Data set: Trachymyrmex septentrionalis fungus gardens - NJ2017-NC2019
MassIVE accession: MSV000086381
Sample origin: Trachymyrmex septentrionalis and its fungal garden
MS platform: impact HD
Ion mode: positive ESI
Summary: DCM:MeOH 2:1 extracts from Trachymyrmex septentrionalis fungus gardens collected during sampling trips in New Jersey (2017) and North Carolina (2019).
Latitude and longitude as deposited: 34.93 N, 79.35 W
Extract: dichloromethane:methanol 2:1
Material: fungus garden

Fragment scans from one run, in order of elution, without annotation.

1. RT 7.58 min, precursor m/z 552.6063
- 282.304 ... 287
- 296.320 ... 5888
- 297.323 ... 1341
- 300.315 ... 621
- 534.594 ... 647
- 535.599 ... 369
- 550.624 ... 1179
- 552.607 ... 9999

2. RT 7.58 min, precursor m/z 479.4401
- 151.128 ... 373
- 192.995 ... 436
- 228.216 ... 1307
- 243.279 ... 379
- 256.249 ... 1183
- 268.284 ... 415
- 284.072 ... 384
- 284.280 ... 705
- 284.321 ... 342
- 291.144 ... 420
- 477.244 ... 415
- 477.318 ... 384
- 477.343 ... 467
- 477.421 ... 695
- 479.440 ... 9999

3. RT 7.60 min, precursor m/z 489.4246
- 487.409 ... 5068
- 489.423 ... 9999

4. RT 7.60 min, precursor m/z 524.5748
- 254.271 ... 131
- 268.287 ... 3432
- 269.290 ... 734
- 270.302 ... 140
- 272.283 ... 299
- 282.303 ... 153
- 296.320 ... 3488
- 297.324 ... 707
- 300.316 ... 328
- 506.565 ... 896
- 507.565 ... 395
- 522.595 ... 2561
- 524.575 ... 9999

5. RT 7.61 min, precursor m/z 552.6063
- 282.303 ... 238
- 296.320 ... 5302
- 297.324 ... 1322
- 300.315 ... 568
- 534.594 ... 776
- 535.601 ... 277
- 550.625 ... 836
- 552.606 ... 9999

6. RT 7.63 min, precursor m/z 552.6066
- 268.287 ... 170
- 282.305 ... 286
- 296.320 ... 5405
- 297.324 ... 1339
- 300.316 ... 554
- 534.595 ... 869
- 535.599 ... 385
- 550.625 ... 809
- 552.607 ... 9999

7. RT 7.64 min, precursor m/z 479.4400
- 195.080 ... 989
- 226.238 ... 981
- 228.215 ... 1442
- 228.254 ... 595
- 237.096 ... 679
- 256.252 ... 1290
- 268.291 ... 612
- 284.281 ... 1174
- 352.389 ... 729
- 363.351 ... 746
- 364.307 ... 561
- 476.419 ... 595
- 477.278 ... 671
- 477.357 ... 763
- 477.429 ... 679
- 479.438 ... 9999

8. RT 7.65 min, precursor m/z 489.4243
- 487.409 ... 6274
- 489.424 ... 9999

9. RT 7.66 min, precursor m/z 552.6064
- 282.305 ... 214
- 296.320 ... 5078
- 297.324 ... 1261
- 300.315 ... 514
- 534.595 ... 798
- 535.598 ... 373
- 550.626 ... 859
- 552.607 ... 9999

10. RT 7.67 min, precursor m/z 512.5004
- 95.055 ... 475
- 109.074 ... 459
- 121.077 ... 866
- 123.017 ... 505
- 237.095 ... 331
- 254.270 ... 934
- 256.251 ... 2254
- 257.251 ... 620
- 268.286 ... 641
- 282.302 ... 569
- 283.252 ... 2407
- 284.256 ... 548
- 296.321 ... 590
- 311.280 ... 335
- 415.423 ... 1044
- 481.358 ... 497
- 492.550 ... 696
- 509.262 ... 437
- 509.407 ... 391
- 509.582 ... 9999
- 510.561 ... 3613
- 512.504 ... 2093

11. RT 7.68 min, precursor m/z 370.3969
- 352.385 ... 2441
- 353.389 ... 565
- 368.381 ... 8808
- 370.396 ... 9999

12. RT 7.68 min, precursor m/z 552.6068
- 296.321 ... 5351
- 297.323 ... 1164
- 300.315 ... 556
- 534.595 ... 787
- 535.601 ... 369
- 550.625 ... 682
- 552.607 ... 9999
